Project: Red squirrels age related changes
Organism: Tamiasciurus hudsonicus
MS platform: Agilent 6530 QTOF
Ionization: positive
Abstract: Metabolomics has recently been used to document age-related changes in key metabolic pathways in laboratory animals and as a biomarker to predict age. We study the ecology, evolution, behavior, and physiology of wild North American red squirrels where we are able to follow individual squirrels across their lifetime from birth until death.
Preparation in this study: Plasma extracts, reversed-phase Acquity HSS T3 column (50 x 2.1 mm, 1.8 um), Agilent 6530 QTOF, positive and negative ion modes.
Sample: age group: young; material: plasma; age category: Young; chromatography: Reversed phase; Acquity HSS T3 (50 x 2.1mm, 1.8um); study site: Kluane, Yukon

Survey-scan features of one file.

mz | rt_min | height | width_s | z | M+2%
579.296 | 23.22 | 4.0e3 | 7 | - | -
183.137 | 23.22 | 3.5e3 | 3 | - | -
603.295 | 23.22 | 3.4e3 | 7 | - | -
679.549 | 23.23 | 2.2e4 | 3 | 1 | 14
617.476 | 23.23 | 2.1e4 | 3 | 1 | -
309.244 | 23.23 | 9.7e3 | 4 | 2 | -
421.255 | 23.23 | 7.4e3 | 3 | 1 | -
427.258 | 23.23 | 4.8e3 | 3 | - | -
453.254 | 23.23 | 4.7e3 | 2 | - | -
790.562 | 23.23 | 4.4e3 | 5 | 1 | -
602.429 | 23.23 | 4.4e3 | 3 | - | -
411.248 | 23.23 | 4.4e3 | 2 | - | -
619.293 | 23.23 | 3.9e3 | 33 | - | -
407.252 | 23.24 | 2.1e4 | 4 | 1 | -
364.253 | 23.24 | 1.9e4 | 4 | 1 | -
467.206 | 23.24 | 1.7e4 | 3 | - | -
382.227 | 23.24 | 1.7e4 | 4 | 1 | 38
853.726 | 23.24 | 1.3e4 | 10 | - | -
546.356 | 23.24 | 1.2e4 | 3 | - | -
607.495 | 23.24 | 1.2e4 | 3 | 1 | -
812.546 | 23.24 | 8.3e3 | 3 | 1 | -
597.449 | 23.24 | 8.3e3 | 8 | 1 | -
380.229 | 23.24 | 7.4e3 | 4 | - | -
444.256 | 23.24 | 5.8e3 | 4 | - | -
518.321 | 23.24 | 5.3e3 | 10 | - | -
369.232 | 23.24 | 5.0e3 | 5 | - | -
366.230 | 23.24 | 4.9e3 | 4 | - | -
439.279 | 23.24 | 4.9e3 | 4 | - | -
635.435 | 23.24 | 4.8e3 | 4 | 1 | 53
840.574 | 23.24 | 4.3e3 | 3 | - | -
434.211 | 23.24 | 4.3e3 | 3 | - | -
846.565 | 23.24 | 4.0e3 | 2 | - | -
329.243 | 23.24 | 3.8e3 | 3 | - | -
682.526 | 23.24 | 3.5e3 | 3 | - | -
575.456 | 23.24 | 3.5e3 | 4 | - | -
542.325 | 23.24 | 3.3e3 | 2 | - | -
796.547 | 23.25 | 1.3e4 | 4 | 1 | -
822.563 | 23.25 | 1.3e4 | 3 | 1 | -
182.630 | 23.25 | 6.4e3 | 4 | - | -
496.341 | 23.25 | 5.3e3 | 12 | - | -
915.703 | 23.25 | 3.4e3 | 9 | 1 | -
800.579 | 23.26 | 8.6e3 | 10 | 1 | -
774.565 | 23.27 | 1.2e4 | 4 | 1 | 19
607.253 | 23.30 | 8.1e3 | 4 | - | -
585.270 | 23.30 | 7.8e3 | 4 | 1 | -
675.673 | 23.30 | 5.0e3 | 2 | - | -
587.429 | 23.30 | 5.0e3 | 4 | - | -
605.241 | 23.30 | 3.9e3 | 3 | - | -
167.009 | 23.30 | 3.7e3 | 9 | - | -
583.256 | 23.31 | 1.2e4 | 3 | 1 | -
538.388 | 23.31 | 6.5e3 | 3 | 1 | -
433.270 | 23.31 | 5.8e3 | 4 | - | -
611.429 | 23.32 | 1.9e4 | 3 | 1 | -
408.242 | 23.32 | 1.8e4 | 3 | 1 | 42
349.243 | 23.32 | 1.2e4 | 3 | 1 | -
309.695 | 23.32 | 8.5e3 | 4 | 2 | -
687.554 | 23.32 | 6.5e3 | 9 | - | -
614.432 | 23.32 | 6.1e3 | 3 | - | -
838.557 | 23.32 | 3.4e3 | 4 | - | -
355.261 | 23.32 | 3.3e3 | 3 | - | -
464.838 | 23.32 | 3.3e3 | 3 | - | -
309.693 | 23.32 | 7.5e3 | 5 | 2 | -
392.240 | 23.32 | 7.3e3 | 4 | - | -
673.502 | 23.32 | 7.0e3 | 4 | 1 | -
875.784 | 23.32 | 3.6e3 | 8 | 1 | -
854.728 | 23.33 | 8.1e3 | 10 | - | -
401.340 | 23.33 | 6.4e3 | 3 | - | -
553.411 | 23.33 | 4.1e3 | 5 | 1 | -
445.225 | 23.34 | 4.6e3 | 8 | 1 | -
192.117 | 23.35 | 1.1e4 | 3 | 2 | -
589.446 | 23.35 | 5.5e3 | 5 | 1 | -
313.253 | 23.35 | 4.2e3 | 3 | - | -
628.432 | 23.36 | 4.3e3 | 3 | 1 | -
614.447 | 23.37 | 6.2e3 | 3 | - | -
393.301 | 23.37 | 4.4e3 | 5 | - | -
606.450 | 23.37 | 2.0e4 | 4 | 1 | -
826.595 | 23.37 | 1.0e4 | 4 | 1 | 18
798.565 | 23.37 | 9.5e3 | 11 | 1 | -
647.511 | 23.37 | 9.0e3 | 3 | 1 | -
289.252 | 23.37 | 8.1e3 | 3 | - | -
340.253 | 23.37 | 4.8e3 | 2 | - | -
315.244 | 23.38 | 9.5e3 | 3 | - | -
594.450 | 23.38 | 4.6e3 | 5 | - | -
437.270 | 23.38 | 3.3e3 | 6 | - | -
680.522 | 23.39 | 9.1e3 | 3 | - | -
453.335 | 23.39 | 8.9e3 | 16 | 1 | -
369.351 | 23.39 | 6.1e3 | 20 | 1 | -
420.774 | 23.39 | 5.4e3 | 4 | - | -
394.280 | 23.39 | 4.6e3 | 5 | - | -
620.418 | 23.39 | 3.3e3 | 3 | 2 | -
579.300 | 23.39 | 3.2e3 | 5 | - | -
290.238 | 23.40 | 1.9e4 | 3 | 2 | -
155.110 | 23.40 | 1.3e4 | 3 | 2 | -
196.135 | 23.40 | 8.0e3 | 4 | 2 | -
310.750 | 23.40 | 7.2e3 | 3 | 2 | -
293.245 | 23.40 | 5.9e3 | 5 | 1 | -
789.612 | 23.40 | 5.6e3 | 3 | - | -
425.364 | 23.40 | 3.7e3 | 3 | 2 | -
601.515 | 23.40 | 3.6e3 | 3 | - | -
272.264 | 23.40 | 3.5e3 | 4 | - | -
